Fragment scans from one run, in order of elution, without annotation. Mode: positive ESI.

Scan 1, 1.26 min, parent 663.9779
197.9906 (9), 251.0530 (5), 259.8996 (17), 270.7408 (7), 273.7605 (5), 289.0630 (8), 302.9117 (7), 332.9850 (7), 333.9750 (27), 334.9337 (16), 335.1408 (5), 381.9556 (8), 421.2093 (6), 478.1781 (9), 495.1447 (66), 496.0991 (26), 519.9598 (5), 544.0214 (11), 550.8641 (5), 551.1696 (93), 551.2625 (19), 551.6937 (10), 552.2666 (61), 553.2715 (7), 555.2717 (12), 591.3342 (20), 599.7728 (15), 607.2437 (100), 607.4641 (22), 607.8692 (8), 608.3349 (45), 617.0046 (7), 621.5541 (6), 626.2522 (9), 628.2745 (6), 643.9312 (10)

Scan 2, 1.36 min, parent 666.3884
211.8967 (28), 223.9451 (11), 247.2856 (15), 251.8997 (27), 256.1784 (16), 293.9047 (22), 331.9616 (16), 333.0547 (35), 333.9266 (100), 335.0171 (67), 336.0204 (70), 336.9973 (40), 338.0853 (14), 338.4016 (11), 381.8644 (22), 385.7726 (24), 408.1348 (15), 434.9277 (11), 552.1945 (56), 553.2238 (14), 591.4882 (44), 592.2734 (17), 593.2935 (27), 607.3998 (16), 608.2472 (64), 609.2903 (30), 611.2092 (23), 618.9358 (31), 627.9907 (17), 628.9843 (14), 643.3968 (19), 646.1730 (19), 647.0872 (26), 648.0549 (13), 648.2828 (11), 666.3966 (14)

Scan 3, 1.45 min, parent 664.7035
225.8658 (11), 235.9557 (6), 258.8346 (7), 288.9760 (9), 313.1466 (10), 330.8969 (10), 331.9614 (64), 333.0272 (12), 333.9410 (38), 334.1993 (7), 334.9768 (29), 381.8384 (8), 386.3962 (8), 468.1158 (7), 495.0780 (22), 496.0089 (26), 496.2738 (10), 497.2000 (9), 551.1956 (66), 552.2756 (25), 553.1469 (6), 553.4934 (6), 554.9592 (8), 565.0246 (8), 586.1780 (8), 590.3347 (7), 607.3275 (100), 608.2679 (26), 608.4859 (8), 616.9595 (11), 624.2765 (7), 627.3984 (8), 628.9458 (9), 637.3340 (6), 640.3342 (10), 662.2722 (8)

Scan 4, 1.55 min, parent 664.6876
201.9306 (5), 211.8358 (4), 261.9280 (5), 263.8033 (4), 272.1777 (8), 275.8030 (5), 331.9975 (8), 332.9280 (5), 333.9703 (33), 334.1420 (4), 334.6775 (3), 334.9993 (28), 337.1151 (3), 385.6781 (7), 450.2098 (3), 495.0384 (23), 496.0011 (12), 497.1245 (17), 528.0231 (5), 528.7091 (7), 530.0845 (12), 534.8968 (4), 544.9286 (6), 551.2273 (44), 552.2045 (25), 553.3148 (12), 587.3027 (4), 589.8390 (3), 590.3342 (5), 592.4168 (5), 607.3300 (100), 608.3016 (42), 608.9507 (6), 609.2645 (9), 615.6796 (8), 648.3278 (9)

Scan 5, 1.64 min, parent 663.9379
197.8031 (9), 201.9595 (8), 221.9594 (10), 223.7408 (10), 226.9593 (13), 254.9311 (9), 261.8344 (12), 311.1160 (23), 329.9216 (12), 331.9237 (30), 332.9818 (38), 333.9514 (51), 334.9668 (22), 352.0781 (13), 363.8968 (11), 377.0842 (21), 381.9075 (12), 406.9949 (9), 496.1256 (29), 518.0526 (9), 551.2131 (100), 552.1339 (43), 552.3748 (23), 554.9906 (11), 556.1153 (10), 572.2716 (12), 573.2094 (11), 588.1074 (29), 589.9934 (25), 607.2186 (97), 607.4357 (28), 608.3331 (31), 615.5845 (13), 626.1468 (12), 627.2717 (13), 645.4905 (8)

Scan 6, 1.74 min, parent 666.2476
222.9910 (13), 237.8625 (14), 251.9282 (9), 318.0217 (12), 331.8630 (9), 333.9516 (62), 334.2727 (17), 335.0328 (50), 335.9531 (100), 337.0076 (25), 338.0064 (9), 338.8972 (8), 340.0219 (9), 365.8924 (18), 383.7189 (15), 396.0217 (15), 427.8850 (19), 495.0610 (9), 496.2452 (9), 509.8976 (9), 552.2311 (26), 553.3643 (15), 571.0220 (9), 571.2578 (10), 584.1697 (20), 591.7490 (23), 591.8615 (12), 607.3223 (12), 608.2976 (35), 608.4828 (20), 609.4095 (15), 610.3043 (16), 621.7734 (9), 629.4033 (9), 633.8971 (12), 646.3086 (12)

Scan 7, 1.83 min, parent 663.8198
277.9192 (5), 309.9903 (5), 325.9280 (7), 332.0497 (11), 332.9811 (7), 333.8054 (9), 334.0457 (27), 334.9909 (7), 381.8277 (7), 412.0222 (9), 425.8667 (4), 430.3395 (5), 475.8704 (9), 477.9592 (8), 494.9284 (12), 495.1352 (26), 496.2133 (16), 498.0844 (5), 550.0845 (7), 550.3708 (8), 551.1621 (100), 551.7726 (6), 552.2894 (41), 582.1068 (6), 588.0722 (12), 588.9280 (5), 607.3033 (90), 607.5980 (13), 608.2837 (20), 610.3302 (5), 619.6114 (6), 644.3970 (5), 645.3940 (9), 646.1469 (8), 646.3964 (4), 649.7734 (19)

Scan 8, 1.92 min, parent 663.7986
279.8658 (9), 312.3032 (6), 327.8035 (11), 331.9114 (10), 333.9985 (67), 335.0840 (17), 335.9296 (9), 341.1191 (19), 353.9401 (5), 360.3656 (13), 374.8651 (6), 381.8389 (7), 386.0242 (6), 429.9056 (6), 474.9138 (26), 495.1345 (39), 496.0714 (20), 496.3762 (5), 550.0388 (7), 551.2020 (100), 551.3285 (11), 552.2593 (24), 573.1471 (11), 591.0540 (6), 592.2161 (8), 600.0900 (6), 607.0695 (21), 607.3152 (55), 607.5460 (12), 608.2371 (11), 608.4523 (8), 614.1779 (6), 624.5498 (9), 627.0530 (11), 627.8403 (14), 644.0243 (7)

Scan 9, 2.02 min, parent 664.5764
278.8657 (8), 281.8344 (12), 289.8969 (9), 311.1156 (8), 329.8613 (9), 332.0475 (11), 332.9507 (12), 333.9341 (29), 335.0179 (20), 362.9591 (10), 382.0085 (9), 390.8415 (7), 408.0219 (9), 409.3654 (14), 424.8660 (9), 465.3341 (12), 466.2045 (10), 479.0841 (11), 496.0276 (14), 550.8347 (10), 551.1596 (52), 551.5576 (9), 552.2037 (51), 552.8978 (13), 553.1858 (8), 570.1480 (15), 589.9893 (9), 590.4686 (14), 592.5145 (10), 607.3086 (100), 607.4709 (17), 608.2892 (41), 618.8518 (15), 628.2403 (10), 629.1359 (7), 647.2361 (13)

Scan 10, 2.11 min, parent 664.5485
184.9594 (4), 243.8969 (4), 306.9277 (5), 331.9122 (9), 332.8968 (10), 333.9845 (37), 334.9850 (26), 354.3657 (7), 405.7720 (7), 408.9305 (9), 444.0858 (4), 470.1534 (9), 475.3032 (6), 495.1270 (33), 496.1443 (11), 541.8041 (4), 551.2559 (48), 552.1946 (56), 586.1470 (9), 590.8045 (9), 598.8342 (5), 600.1155 (4), 605.4939 (13), 607.2726 (100), 608.1160 (22), 608.3500 (15), 608.6614 (4), 609.3661 (5), 617.0218 (6), 628.2416 (6), 629.3028 (5), 630.2089 (4), 638.7430 (6), 647.1160 (8), 647.3270 (5), 653.5219 (9)

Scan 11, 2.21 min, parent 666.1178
196.8967 (14), 219.8963 (7), 237.9592 (10), 239.8351 (12), 252.1155 (9), 310.9778 (19), 329.8635 (12), 333.0493 (13), 333.9200 (51), 334.0870 (24), 334.8337 (9), 335.8953 (38), 336.0514 (24), 362.6824 (10), 377.0219 (13), 382.9288 (12), 387.8273 (21), 408.9282 (14), 439.4911 (12), 476.1158 (8), 513.1052 (16), 527.8352 (9), 551.1766 (8), 552.2440 (18), 556.9932 (10), 575.1833 (18), 592.5223 (9), 593.2971 (8), 601.8488 (23), 607.3571 (14), 608.2901 (100), 609.2723 (25), 629.5229 (8), 630.0255 (8), 643.8705 (24), 646.0292 (17)

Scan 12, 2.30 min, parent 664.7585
330.0010 (21), 334.0161 (51), 334.9728 (19), 335.9542 (10), 355.1154 (5), 365.8968 (9), 374.9289 (7), 376.6793 (6), 439.8659 (9), 476.8665 (9), 478.3036 (9), 486.2311 (6), 495.1152 (6), 510.9560 (14), 516.9608 (6), 551.1997 (91), 552.0062 (18), 552.2455 (50), 553.5579 (8), 561.0225 (6), 572.9619 (6), 582.1781 (5), 590.3057 (10), 602.1909 (17), 607.2421 (100), 607.5931 (5), 608.0721 (9), 608.3308 (39), 609.2839 (11), 616.5989 (6), 618.3160 (10), 628.2458 (14), 644.8687 (10), 646.1561 (18), 647.3360 (10), 648.2094 (5)

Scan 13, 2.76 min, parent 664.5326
223.9135 (21), 311.1534 (9), 329.7724 (10), 331.9232 (29), 332.9794 (13), 333.8685 (40), 334.0133 (16), 334.9544 (29), 349.8970 (15), 381.9904 (7), 406.8665 (8), 408.2093 (13), 411.8971 (8), 445.9597 (8), 467.8342 (8), 468.3655 (11), 483.0530 (9), 495.0703 (18), 495.4654 (8), 535.9913 (8), 537.8032 (10), 551.2435 (100), 552.1370 (28), 552.3568 (18), 552.9895 (19), 556.8344 (9), 572.0872 (13), 575.1808 (20), 580.8983 (12), 607.2609 (72), 607.4692 (11), 608.3280 (43), 617.9299 (16), 635.3605 (15), 646.7090 (8), 647.3956 (10)

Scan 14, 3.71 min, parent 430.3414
171.9896 (8), 238.8649 (13), 264.9908 (22), 268.0532 (51), 270.1152 (22), 285.8604 (4), 308.0840 (9), 310.0482 (26), 310.9590 (31), 334.0842 (20), 335.8657 (40), 371.8643 (11), 385.0219 (25), 397.9591 (23), 402.2682 (100), 406.9920 (35), 410.8983 (24), 412.1138 (64), 427.8340 (56)

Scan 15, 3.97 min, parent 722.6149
288.9905 (10), 361.9011 (13), 372.8039 (7), 383.2224 (13), 396.0879 (10), 408.7484 (12), 414.0995 (48), 415.1350 (7), 439.7403 (9), 466.0853 (11), 501.0232 (7), 538.0440 (8), 543.0673 (8), 549.0532 (14), 576.2617 (100), 576.4626 (34), 577.1614 (37), 602.1515 (7), 611.6055 (8), 622.7404 (14), 629.8035 (9), 641.3976 (11), 644.0540 (7), 651.1535 (8), 651.3193 (9), 657.9591 (7), 662.3333 (14), 673.0535 (7), 675.2333 (7), 678.0530 (10), 684.9595 (23), 685.2766 (17), 690.2216 (29), 702.0224 (13), 705.0173 (7), 705.4913 (15)

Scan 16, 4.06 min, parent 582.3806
195.9686 (20), 209.9701 (27), 213.0257 (31), 257.8645 (29), 259.9191 (23), 269.8215 (40), 270.8915 (34), 271.8830 (64), 272.9488 (25), 281.9048 (21), 283.8200 (39), 284.8547 (26), 285.9305 (30), 290.0565 (35), 299.8564 (67), 300.9073 (49), 301.9005 (95), 317.8622 (100), 318.7974 (21), 319.9152 (45), 433.8860 (21), 448.9264 (28), 453.9736 (29), 461.9636 (38), 462.9267 (21), 463.9288 (30), 473.9419 (23), 479.9311 (56), 482.0052 (38), 491.9515 (66), 494.8944 (30), 498.0165 (33), 509.9615 (24), 515.9608 (28), 529.0150 (32), 546.0152 (24)

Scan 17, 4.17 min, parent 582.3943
210.9385 (34), 246.9690 (60), 282.8642 (53), 299.9139 (61), 300.8484 (70), 301.9295 (71), 310.7104 (44), 317.8080 (74), 318.8839 (61), 333.9716 (38), 335.0854 (63), 358.8968 (33), 431.9592 (55), 438.0537 (30), 451.8434 (48), 454.2722 (45), 460.8654 (30), 469.1157 (60), 481.1161 (32), 481.9528 (53), 482.2189 (28), 487.9204 (38), 492.9150 (42), 495.0224 (36), 495.4303 (30), 498.0107 (100), 499.0547 (32), 499.9217 (55), 500.9103 (31), 509.9203 (72), 526.3038 (47), 544.1814 (30), 545.0220 (34), 550.9592 (51), 565.0588 (64), 572.1636 (27)

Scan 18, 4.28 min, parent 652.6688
276.8660 (50), 287.7719 (30), 327.9907 (25), 335.9943 (28), 384.3401 (47), 448.9282 (51), 459.8660 (80), 461.8351 (35), 475.9369 (26), 477.9404 (43), 478.2162 (34), 480.0445 (61), 480.8978 (39), 484.7407 (25), 485.0256 (39), 500.8352 (43), 509.0217 (63), 538.9717 (41), 555.2733 (42), 575.9913 (35), 578.0530 (31), 578.9595 (57), 579.2780 (36), 587.1338 (39), 589.0255 (26), 605.9171 (69), 610.0533 (35), 616.1780 (27), 620.1154 (35), 632.1088 (42), 633.0009 (69), 633.3340 (28), 634.2722 (25), 634.9991 (51), 635.1934 (100), 643.4839 (65)

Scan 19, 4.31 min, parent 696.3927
210.9594 (20), 336.0700 (20), 336.9906 (15), 350.9904 (14), 362.1782 (10), 370.9280 (13), 416.9592 (11), 422.7880 (13), 425.8048 (8), 444.7095 (10), 445.8657 (14), 482.1471 (10), 522.1494 (9), 522.8030 (11), 524.0850 (11), 547.1478 (8), 587.9720 (11), 593.3986 (10), 593.9610 (10), 597.1483 (15), 602.8763 (9), 604.1300 (19), 604.9484 (8), 606.0530 (9), 615.2099 (12), 621.1158 (10), 626.7123 (9), 630.8468 (14), 635.8348 (9), 641.3349 (8), 643.1782 (9), 659.0915 (28), 676.0369 (17), 679.2604 (100), 680.1569 (13), 680.5120 (17)

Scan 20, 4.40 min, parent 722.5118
396.1260 (3), 414.1581 (3), 558.2566 (5), 574.2124 (3), 576.2863 (20), 577.3162 (8), 578.3792 (3), 682.1196 (2), 704.3974 (100), 705.4119 (46), 706.4001 (6), 720.3430 (4)

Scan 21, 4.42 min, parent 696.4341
211.8340 (33), 282.8967 (73), 310.9907 (100), 335.9814 (67), 336.9601 (47), 355.1154 (44), 358.2093 (47), 367.1790 (37), 380.0841 (52), 393.7406 (29), 408.9870 (48), 411.9849 (29), 418.3690 (23), 441.0564 (41), 443.9907 (40), 449.4597 (28), 480.2410 (32), 514.8691 (34), 569.2093 (25), 578.9905 (32), 581.9285 (24), 604.0846 (33), 633.0530 (43), 634.0255 (46), 638.1469 (39), 647.8344 (32), 648.1445 (26), 649.0655 (26), 656.0541 (22), 658.3368 (22), 660.1493 (39), 661.3967 (49), 677.0435 (38), 677.4020 (34), 679.0224 (27), 679.3157 (66)

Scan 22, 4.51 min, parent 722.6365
371.0847 (6), 397.0844 (11), 414.2279 (7), 415.0527 (5), 428.9593 (4), 436.4599 (4), 437.9284 (4), 449.9284 (3), 451.8655 (7), 455.8657 (5), 458.9286 (3), 533.8652 (5), 547.7101 (4), 550.2721 (9), 558.3000 (5), 576.3323 (10), 577.3035 (4), 578.3884 (6), 589.2133 (4), 619.6157 (5), 622.2095 (6), 634.9432 (4), 635.7720 (3), 644.1482 (5), 658.4344 (8), 660.7419 (5), 661.0892 (3), 666.1987 (6), 702.0975 (5), 703.0859 (17), 704.4188 (100), 705.2733 (48), 705.3975 (7), 706.4413 (11), 712.1471 (4), 720.3741 (20)

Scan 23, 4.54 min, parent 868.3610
414.0413 (6), 474.0075 (18), 548.7096 (6), 557.7617 (7), 571.0249 (5), 584.4597 (7), 605.3177 (12), 624.3660 (8), 643.2714 (6), 658.5541 (7), 692.1161 (7), 697.6569 (5), 705.4030 (26), 710.1503 (9), 715.4602 (7), 720.3521 (6), 721.3277 (10), 722.4092 (7), 723.3964 (7), 732.9595 (8), 755.1155 (7), 760.0527 (6), 775.0217 (13), 793.8344 (5), 803.5810 (10), 822.2176 (10), 830.5597 (7), 841.7114 (6), 847.9623 (7), 850.5439 (100), 851.0594 (12), 851.4639 (47), 851.6835 (9), 852.3030 (5), 852.6791 (5), 866.5734 (18)

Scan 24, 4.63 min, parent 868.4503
334.9963 (19), 394.1449 (17), 414.1695 (14), 466.8658 (8), 489.8029 (9), 511.2119 (10), 560.1292 (16), 584.1158 (11), 602.8969 (10), 611.9279 (7), 650.1466 (12), 687.4969 (8), 705.3345 (8), 720.4706 (18), 720.9600 (12), 721.4318 (23), 722.3732 (69), 723.3806 (29), 734.8342 (7), 745.7433 (8), 780.3087 (14), 785.2982 (9), 797.9288 (8), 804.9591 (9), 820.7191 (10), 821.1911 (7), 822.4302 (12), 830.2098 (8), 831.2541 (8), 833.4351 (9), 847.9962 (15), 849.3359 (9), 850.2397 (9), 850.4728 (23), 851.5850 (7), 866.4586 (100)

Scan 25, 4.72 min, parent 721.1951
380.0695 (2), 381.1213 (8), 394.1444 (9), 395.1082 (4), 396.1161 (3), 412.1068 (29), 413.0964 (11), 414.0934 (24), 414.2586 (3), 415.0845 (4), 439.7092 (2), 559.2318 (2), 574.2823 (99), 575.2576 (40), 576.2847 (75), 577.2268 (14), 586.1796 (2), 646.2966 (2), 677.7100 (2), 690.4018 (2), 704.3811 (100), 705.3788 (3)

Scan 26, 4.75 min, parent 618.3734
256.0753 (5), 297.9394 (17), 298.9268 (6), 331.9193 (4), 334.0167 (9), 335.0164 (4), 335.9910 (9), 356.9467 (46), 358.0009 (7), 359.9059 (6), 365.9284 (4), 378.8356 (5), 448.9281 (6), 452.7093 (5), 453.0344 (5), 453.8437 (10), 459.9596 (4), 481.0400 (100), 482.0531 (21), 484.8349 (4), 487.9330 (41), 488.2162 (5), 489.0821 (21), 531.9601 (6), 542.1439 (7), 557.0089 (5), 558.2926 (4), 581.0449 (12), 582.2004 (5), 583.1233 (5), 587.4595 (6), 598.1378 (14), 599.0004 (13), 600.0828 (6), 600.9888 (7), 601.4055 (5)

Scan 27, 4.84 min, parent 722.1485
366.1771 (5), 382.1001 (2), 396.0960 (5), 398.1836 (6), 412.1194 (3), 413.2072 (2), 414.1288 (39), 415.1956 (8), 560.2958 (3), 574.3010 (4), 576.2710 (100), 577.2688 (34), 578.2328 (6), 644.8914 (2), 702.2599 (5), 704.3937 (5), 705.3859 (6), 720.4893 (5)

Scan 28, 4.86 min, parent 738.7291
261.2675 (17), 326.0643 (23), 340.0670 (17), 352.0529 (11), 368.2220 (19), 368.4203 (11), 369.1598 (10), 380.0532 (11), 381.0000 (14), 382.1528 (28), 383.0531 (12), 396.1326 (68), 397.1181 (22), 410.9699 (13), 412.1309 (35), 414.0187 (38), 430.1473 (16), 500.1474 (25), 524.0218 (12), 558.2085 (17), 592.2998 (33), 593.2653 (21), 674.4391 (17), 677.2871 (20), 692.1050 (16), 701.5844 (21), 702.3788 (16), 706.3116 (32), 707.3572 (12), 718.1281 (16), 718.3396 (20), 718.9910 (18), 719.1890 (24), 720.3095 (100), 721.3838 (52), 722.4216 (28)

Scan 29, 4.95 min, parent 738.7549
260.1417 (6), 356.0856 (6), 366.0548 (6), 368.0876 (8), 369.1458 (9), 382.0865 (19), 386.3671 (6), 394.0872 (6), 396.1200 (8), 397.1210 (6), 412.1064 (24), 413.0144 (6), 414.1863 (33), 415.1729 (6), 430.0096 (13), 500.1760 (6), 501.3344 (5), 558.2130 (12), 559.3220 (6), 592.2321 (24), 593.2842 (11), 594.2488 (7), 661.1473 (6), 674.2403 (5), 676.8978 (7), 685.1804 (5), 692.2928 (12), 693.3611 (14), 694.5233 (7), 701.1594 (5), 706.3810 (22), 707.3124 (15), 719.2539 (5), 720.3916 (100), 721.2639 (27), 721.4925 (10)

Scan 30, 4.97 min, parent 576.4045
263.9598 (8), 272.9601 (9), 276.1124 (5), 286.7462 (5), 315.2091 (7), 331.0215 (4), 336.0852 (7), 340.8942 (9), 353.0219 (5), 378.0219 (4), 397.0838 (4), 398.0973 (9), 406.7407 (7), 414.1522 (17), 415.1248 (17), 435.7624 (7), 440.0576 (6), 442.1471 (6), 483.8654 (4), 488.0844 (4), 489.9278 (4), 510.8347 (5), 512.1068 (6), 513.2579 (8), 536.0846 (7), 539.0215 (4), 544.1660 (5), 548.0795 (4), 556.5035 (4), 556.9640 (9), 557.1228 (6), 558.2466 (100), 558.8724 (11), 559.1954 (27), 559.4130 (14), 566.4613 (4)

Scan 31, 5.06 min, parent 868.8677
309.9280 (12), 378.1796 (9), 380.1686 (52), 381.0968 (11), 398.1166 (27), 414.1504 (10), 426.1357 (12), 481.7719 (13), 560.2869 (26), 561.3071 (17), 578.3512 (9), 702.9282 (10), 704.3981 (12), 706.3932 (55), 707.4153 (31), 720.2637 (13), 721.3472 (17), 722.3869 (100), 723.4233 (43), 724.4258 (79), 724.5847 (13), 743.9280 (12), 776.5088 (15), 789.3966 (9), 791.2453 (14), 796.2095 (20), 821.9595 (11), 822.3011 (10), 823.0785 (25), 833.8431 (8), 849.1785 (24), 850.4697 (42), 850.7239 (10), 851.5086 (38), 858.0219 (12), 866.5272 (66)

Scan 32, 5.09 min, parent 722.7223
286.0844 (15), 293.8966 (8), 326.8660 (11), 331.9871 (9), 378.2325 (14), 396.1712 (15), 398.0475 (15), 411.0030 (16), 414.1876 (100), 415.1671 (27), 456.2094 (10), 471.0529 (8), 498.4908 (16), 547.2094 (15), 560.3002 (20), 576.3127 (70), 577.1816 (59), 578.2803 (17), 586.2108 (9), 609.0217 (9), 611.2406 (8), 632.2407 (14), 642.3031 (8), 648.1782 (10), 657.3581 (15), 663.0530 (11), 684.1472 (8), 686.8970 (7), 690.0219 (7), 695.1801 (11), 701.5922 (12), 702.4866 (9), 703.1653 (19), 704.3886 (90), 705.3690 (22), 720.3321 (46)

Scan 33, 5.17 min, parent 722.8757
366.1332 (3), 380.1986 (11), 398.1806 (52), 399.1638 (14), 560.2799 (100), 561.3087 (39), 562.3077 (4)

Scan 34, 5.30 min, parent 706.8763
366.1609 (2), 367.1512 (3), 380.1653 (5), 398.1718 (31), 399.1906 (10), 560.3138 (100), 561.2936 (35), 562.2411 (7)

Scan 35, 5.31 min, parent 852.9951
380.1754 (3), 382.1089 (2), 398.2086 (20), 399.1210 (4), 560.2836 (5), 706.4048 (100), 707.4469 (44), 708.3942 (15)

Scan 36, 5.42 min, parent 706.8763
380.1526 (4), 398.1592 (34), 399.1933 (11), 560.3078 (100), 561.2832 (42), 562.3364 (6)

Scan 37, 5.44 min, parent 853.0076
380.1078 (3), 398.2097 (23), 399.1691 (8), 560.2955 (4), 561.2737 (2), 704.4984 (3), 705.5178 (2), 706.4367 (100), 706.6809 (7), 707.3774 (49), 708.3922 (11), 850.5217 (4)

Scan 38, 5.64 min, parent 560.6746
188.9287 (4), 248.8971 (4), 256.8342 (4), 269.8032 (8), 276.8965 (5), 329.8655 (5), 355.0216 (5), 355.8658 (7), 363.9023 (6), 366.1469 (7), 375.9283 (7), 380.1179 (12), 381.2110 (4), 398.1791 (100), 399.0916 (15), 400.0942 (5), 409.2408 (6), 409.9734 (4), 425.9405 (3), 448.8029 (5), 456.9268 (5), 465.9960 (7), 479.0538 (7), 479.9279 (6), 506.0970 (4), 514.0959 (8), 515.0533 (6), 516.8655 (5), 518.9717 (8), 523.0560 (7), 525.2716 (4), 530.3032 (6), 532.8026 (4), 541.0255 (15), 542.2172 (9), 543.4302 (6)

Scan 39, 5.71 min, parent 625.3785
187.9282 (7), 231.8967 (5), 291.8347 (7), 298.8233 (8), 324.9346 (7), 325.9903 (5), 338.0074 (6), 354.9298 (9), 360.1468 (5), 361.8973 (5), 363.9352 (7), 364.9281 (7), 369.9909 (6), 398.9907 (6), 402.8968 (5), 460.0014 (34), 461.0549 (7), 461.9636 (21), 482.0445 (5), 485.9820 (72), 487.9977 (100), 489.0358 (36), 495.0221 (6), 517.0395 (6), 550.1787 (5), 577.9604 (5), 581.2711 (7), 588.3823 (12), 589.3383 (5), 590.1443 (10), 605.1139 (12), 605.4347 (10), 605.9916 (21), 607.1776 (50), 607.4224 (20), 608.2220 (32)

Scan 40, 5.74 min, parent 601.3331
254.8967 (26), 269.8655 (34), 292.9594 (35), 313.0666 (32), 345.8042 (27), 398.1164 (39), 404.0853 (55), 444.8664 (28), 461.8121 (59), 465.0220 (66), 484.1785 (31), 510.1261 (50), 516.8970 (42), 519.7406 (36), 525.1471 (29), 528.0531 (92), 529.2112 (54), 530.0216 (44), 535.8662 (34), 540.9293 (43), 541.1475 (40), 550.8388 (39), 556.9128 (44), 557.9280 (34), 559.0848 (44), 559.9360 (40), 562.1520 (83), 568.2407 (27), 570.4277 (25), 571.9611 (44), 575.1604 (34), 581.0626 (100), 581.9874 (91), 582.9834 (38), 583.2117 (59), 583.9595 (36)

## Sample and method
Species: Fungi
Instrument: amaZon X
Preparation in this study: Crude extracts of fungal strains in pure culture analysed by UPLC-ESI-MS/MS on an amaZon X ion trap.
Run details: setting: root endosphere isolate; method: UPLC-ESI-MS/MS, amaZon X; material: crude extract of pure fungal culture
Title: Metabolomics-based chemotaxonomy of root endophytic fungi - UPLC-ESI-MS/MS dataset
